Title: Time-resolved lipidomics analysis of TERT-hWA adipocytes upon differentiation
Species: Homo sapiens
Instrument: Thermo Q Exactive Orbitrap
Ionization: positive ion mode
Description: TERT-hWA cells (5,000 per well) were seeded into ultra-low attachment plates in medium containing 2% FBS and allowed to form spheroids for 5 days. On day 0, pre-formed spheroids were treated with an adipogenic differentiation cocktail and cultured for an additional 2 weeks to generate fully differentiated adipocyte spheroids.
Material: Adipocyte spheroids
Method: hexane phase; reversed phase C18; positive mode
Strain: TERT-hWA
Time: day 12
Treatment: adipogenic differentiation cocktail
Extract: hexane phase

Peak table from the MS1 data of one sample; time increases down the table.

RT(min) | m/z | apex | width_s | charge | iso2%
13.54 | 313.1621 | 4.9e4 | 40 | - | -
13.58 | 348.9904 | 5.4e4 | 185 | - | -
13.58 | 251.1276 | 4.8e4 | 48 | - | -
13.58 | 288.1807 | 4.2e4 | 27 | - | -
13.58 | 328.3212 | 4.1e4 | 29 | - | -
13.58 | 777.8130 | 4.0e4 | 78 | - | -
13.62 | 811.6423 | 1.9e5 | 54 | 1 | -
13.62 | 726.2869 | 1.3e5 | 13 | 1 | -
13.62 | 764.6767 | 6.3e4 | 21 | - | -
13.62 | 409.3312 | 5.6e4 | 21 | - | -
13.62 | 426.8423 | 4.2e4 | 46 | - | -
13.67 | 744.5283 | 1.1e5 | 11 | - | -
13.67 | 749.4830 | 7.6e4 | 11 | - | -
13.67 | 267.1579 | 5.7e4 | 54 | - | -
13.67 | 329.2301 | 4.7e4 | 88 | - | -
13.67 | 863.6749 | 4.3e4 | 19 | - | -
13.67 | 820.7789 | 3.4e4 | 16 | - | -
13.71 | 299.1469 | 5.2e4 | 48 | - | -
13.76 | 727.5311 | 1.0e5 | 11 | - | -
13.76 | 495.8343 | 5.8e4 | 484 | - | -
13.76 | 251.1637 | 5.0e4 | 263 | - | -
13.80 | 711.5533 | 3.3e5 | 16 | 1 | -
13.80 | 730.5993 | 1.8e5 | 16 | - | -
13.80 | 797.6278 | 1.6e5 | 27 | 1 | -
13.80 | 704.5820 | 1.6e5 | 13 | 1 | -
13.80 | 735.5544 | 1.3e5 | 11 | - | -
13.80 | 738.6252 | 1.1e5 | 13 | - | -
13.80 | 743.5802 | 9.5e4 | 11 | 1 | -
13.80 | 305.2525 | 4.4e4 | 43 | - | -
13.80 | 293.1733 | 4.2e4 | 45 | - | -
13.85 | 734.6295 | 1.2e5 | 24 | 1 | -
13.85 | 252.9974 | 5.8e4 | 78 | - | -
13.89 | 786.5735 | 2.9e5 | 13 | - | -
13.89 | 787.5815 | 2.4e5 | 21 | 1 | -
13.89 | 791.5301 | 1.9e5 | 11 | - | -
13.89 | 792.6724 | 1.8e5 | 29 | 1 | -
13.89 | 538.3813 | 1.6e5 | 13 | - | -
13.89 | 539.3863 | 1.1e5 | 11 | - | -
13.89 | 814.6041 | 1.1e5 | 11 | - | -
13.89 | 807.5032 | 9.5e4 | 11 | - | -
13.89 | 820.7025 | 6.2e4 | 16 | - | -
13.89 | 322.2227 | 5.2e4 | 185 | - | -
13.89 | 964.7856 | 4.4e4 | 24 | - | -
13.94 | 696.6134 | 4.1e5 | 16 | 1 | -
13.94 | 549.4875 | 3.6e5 | 13 | 1 | -
13.94 | 794.6874 | 1.9e5 | 21 | 1 | -
13.94 | 717.4826 | 1.7e5 | 13 | 1 | -
13.94 | 793.6148 | 1.4e5 | 16 | - | -
13.94 | 637.5406 | 1.4e5 | 11 | - | -
13.94 | 724.6094 | 1.2e5 | 11 | - | -
13.94 | 750.7938 | 9.2e4 | 480 | - | -
13.94 | 378.9007 | 8.3e4 | 669 | - | -
13.94 | 855.6456 | 6.5e4 | 13 | - | -
13.94 | 393.2878 | 5.8e4 | 59 | - | -
13.94 | 513.4198 | 5.1e4 | 311 | - | -
13.94 | 284.9934 | 4.2e4 | 37 | - | -
13.98 | 808.7027 | 4.1e5 | 19 | 1 | -
13.98 | 654.6129 | 4.0e5 | 11 | 1 | -
13.98 | 383.3152 | 3.6e5 | 16 | - | -
13.98 | 832.7034 | 2.5e5 | 46 | 1 | -
13.98 | 654.4933 | 2.2e5 | 11 | - | -
13.98 | 659.5804 | 2.0e5 | 13 | - | -
13.98 | 1049.7998 | 2.0e5 | 16 | 1 | -
13.98 | 659.4638 | 1.9e5 | 16 | 1 | -
13.98 | 549.4724 | 1.4e5 | 11 | - | -
13.98 | 659.5683 | 1.4e5 | 11 | - | -
13.98 | 682.6593 | 1.2e5 | 11 | - | -
13.98 | 826.7108 | 8.6e4 | 11 | - | -
13.98 | 300.2170 | 4.9e4 | 230 | - | -
14.02 | 837.6589 | 1.8e5 | 67 | 1 | -
14.02 | 831.6681 | 7.9e4 | 13 | - | -
14.02 | 318.1911 | 5.6e4 | 308 | - | -
14.02 | 352.2482 | 5.1e4 | 102 | - | -
14.02 | 268.1756 | 5.1e4 | 81 | - | -
14.02 | 295.2116 | 4.5e4 | 19 | - | -
14.02 | 906.8257 | 4.2e4 | 22 | - | -
14.02 | 422.2903 | 4.2e4 | 40 | - | -
14.07 | 745.5947 | 3.8e5 | 19 | 1 | -
14.07 | 798.5734 | 2.0e5 | 14 | 1 | -
14.07 | 806.6872 | 1.9e5 | 54 | 1 | -
14.07 | 761.5702 | 9.9e4 | 16 | - | -
14.07 | 358.8543 | 5.5e4 | 54 | - | -
14.07 | 281.1652 | 4.6e4 | 35 | - | -
14.11 | 803.5292 | 1.1e5 | 24 | - | -
14.11 | 495.8347 | 5.1e4 | 54 | - | -
14.11 | 356.3890 | 4.2e4 | 30 | - | -
14.16 | 699.5538 | 1.7e5 | 22 | 1 | -
14.16 | 722.6310 | 8.5e4 | 13 | - | -
14.16 | 616.8163 | 8.2e4 | 437 | - | -
14.16 | 752.7912 | 6.5e4 | 367 | - | -
14.16 | 805.6533 | 6.1e4 | 11 | - | -
14.16 | 252.2172 | 5.5e4 | 241 | - | -
14.16 | 751.5627 | 5.0e4 | 22 | - | -
14.16 | 606.7869 | 4.3e4 | 24 | - | -
14.21 | 694.5984 | 2.9e5 | 22 | 1 | -
14.21 | 732.6137 | 2.4e5 | 24 | 1 | -
14.21 | 701.4101 | 1.7e5 | 24 | 1 | -
14.21 | 737.5706 | 1.4e5 | 19 | 1 | -
14.21 | 715.5273 | 5.7e4 | 11 | - | -
14.21 | 456.2305 | 5.3e4 | 43 | - | -
14.21 | 974.8120 | 4.6e4 | 48 | - | -
14.25 | 746.5425 | 2.7e5 | 14 | 1 | -
14.25 | 751.4986 | 1.9e5 | 11 | 1 | -
14.25 | 780.6698 | 1.0e5 | 43 | - | -
14.25 | 785.6275 | 8.7e4 | 32 | - | -
14.25 | 270.9781 | 3.9e4 | 24 | - | -
14.29 | 429.2408 | 4.1e5 | 62 | 1 | -
14.29 | 801.5232 | 3.3e5 | 14 | 1 | -
14.29 | 570.4374 | 3.2e5 | 56 | - | -
14.29 | 351.0996 | 1.6e5 | 185 | - | -
14.29 | 490.8698 | 1.5e5 | 443 | - | -
14.29 | 544.4744 | 9.1e4 | 11 | - | -
14.29 | 878.7412 | 5.1e4 | 129 | - | -
14.29 | 290.8668 | 5.1e4 | 59 | - | -
14.29 | 828.6221 | 4.6e4 | 14 | - | -
14.34 | 727.5308 | 5.2e4 | 11 | - | -
14.34 | 417.3779 | 3.8e4 | 29 | - | -
14.39 | 317.1152 | 1.4e5 | 180 | - | -
14.39 | 529.4629 | 7.3e4 | 19 | - | -
14.39 | 288.1808 | 4.4e4 | 19 | - | -
14.43 | 873.5442 | 2.8e5 | 13 | 1 | -
14.43 | 553.4603 | 2.4e5 | 59 | - | -
14.43 | 896.6203 | 1.6e5 | 13 | 1 | -
14.43 | 823.5336 | 1.5e5 | 11 | - | -
14.43 | 830.6372 | 1.1e5 | 13 | - | -
14.43 | 851.5617 | 9.0e4 | 11 | - | -
14.43 | 720.6146 | 7.3e4 | 13 | - | -
14.43 | 378.3583 | 4.0e4 | 32 | - | -
14.48 | 669.5870 | 3.4e5 | 21 | - | -
14.48 | 689.5126 | 1.5e5 | 24 | 1 | -
14.48 | 481.2848 | 9.8e4 | 372 | - | -
14.48 | 571.4363 | 7.9e4 | 56 | - | -
14.48 | 332.9160 | 5.5e4 | 35 | - | -
14.48 | 394.3016 | 4.7e4 | 43 | - | -
14.48 | 359.2544 | 4.7e4 | 21 | - | -
14.48 | 349.0605 | 4.4e4 | 24 | - | -
14.52 | 642.5680 | 7.5e4 | 51 | - | -
14.52 | 442.3029 | 4.6e4 | 27 | - | -
14.52 | 272.2588 | 4.4e4 | 40 | - | -
14.56 | 761.5508 | 2.2e5 | 11 | 1 | 29
14.56 | 792.5932 | 8.3e4 | 11 | - | -
14.56 | 884.6837 | 6.2e4 | 37 | - | -
14.61 | 819.7085 | 1.3e5 | 11 | 1 | -
14.61 | 329.2301 | 5.6e4 | 94 | - | -
14.61 | 391.1076 | 4.2e4 | 29 | - | -
14.61 | 268.1757 | 4.2e4 | 27 | - | -
14.65 | 547.4732 | 1.3e5 | 16 | - | -
14.65 | 521.4576 | 4.1e4 | 19 | - | -
14.70 | 863.6761 | 9.2e4 | 56 | 1 | -
14.70 | 271.0331 | 5.2e4 | 35 | - | -
14.70 | 346.0098 | 4.6e4 | 29 | - | -
14.74 | 831.6475 | 1.4e5 | 24 | 1 | -
14.74 | 799.6438 | 9.3e4 | 16 | 1 | -
14.74 | 415.2727 | 7.4e4 | 177 | - | -
14.74 | 567.3219 | 6.9e4 | 174 | - | -
14.74 | 858.7187 | 5.6e4 | 64 | - | -
14.74 | 536.8037 | 5.3e4 | 51 | - | -
14.74 | 299.1470 | 4.8e4 | 43 | - | -
14.79 | 737.6486 | 3.4e5 | 40 | - | -
14.79 | 855.6475 | 1.7e5 | 59 | 1 | -
14.79 | 604.7906 | 4.5e4 | 51 | - | -
14.83 | 645.5437 | 1.2e5 | 13 | - | -
14.83 | 640.5881 | 9.1e4 | 29 | - | -
14.83 | 454.2934 | 4.7e4 | 24 | - | -
14.83 | 402.3583 | 3.9e4 | 19 | - | -
14.88 | 694.7188 | 1.1e5 | 24 | - | -
14.88 | 782.6872 | 9.9e4 | 16 | - | -
14.88 | 881.6617 | 9.2e4 | 67 | 1 | -
14.88 | 787.6422 | 8.7e4 | 13 | - | -
14.88 | 889.6904 | 7.5e4 | 48 | - | -
14.88 | 400.8279 | 6.1e4 | 174 | - | -
14.88 | 311.2562 | 5.7e4 | 172 | - | -
14.92 | 260.1940 | 4.5e4 | 35 | - | -
14.92 | 478.1789 | 4.3e4 | 24 | - | -
14.96 | 619.5280 | 1.7e5 | 13 | - | -
14.96 | 829.6311 | 6.1e4 | 29 | - | -
14.96 | 271.1154 | 4.7e4 | 265 | - | -
14.96 | 332.2063 | 4.5e4 | 104 | - | -
15.01 | 614.5728 | 1.0e5 | 11 | - | -
15.01 | 301.1620 | 5.5e4 | 35 | - | -
15.01 | 352.2483 | 5.2e4 | 54 | - | -
15.05 | 752.6754 | 2.8e5 | 13 | 1 | -
15.05 | 738.6591 | 2.8e5 | 24 | 1 | -
15.05 | 409.3312 | 2.4e5 | 24 | - | -
15.05 | 549.4877 | 1.7e5 | 13 | - | -
15.05 | 1077.8317 | 1.6e5 | 24 | 1 | -
15.05 | 411.3469 | 1.4e5 | 13 | - | -
15.05 | 849.5450 | 1.2e5 | 13 | - | -
15.05 | 367.2268 | 1.1e5 | 13 | - | -
15.05 | 821.6471 | 8.5e4 | 19 | - | -
15.05 | 462.1472 | 6.2e4 | 172 | - | -
15.05 | 719.8535 | 5.4e4 | 40 | - | -
15.05 | 388.2547 | 5.4e4 | 91 | - | -
15.05 | 762.8205 | 5.3e4 | 78 | - | -
15.05 | 356.3888 | 4.7e4 | 27 | - | -
15.05 | 615.4876 | 4.4e4 | 21 | - | -
15.10 | 682.5505 | 1.7e5 | 24 | - | -
15.10 | 804.5301 | 1.7e5 | 11 | - | -
15.10 | 446.8883 | 8.9e4 | 637 | - | -
15.10 | 453.3985 | 5.4e4 | 126 | - | -
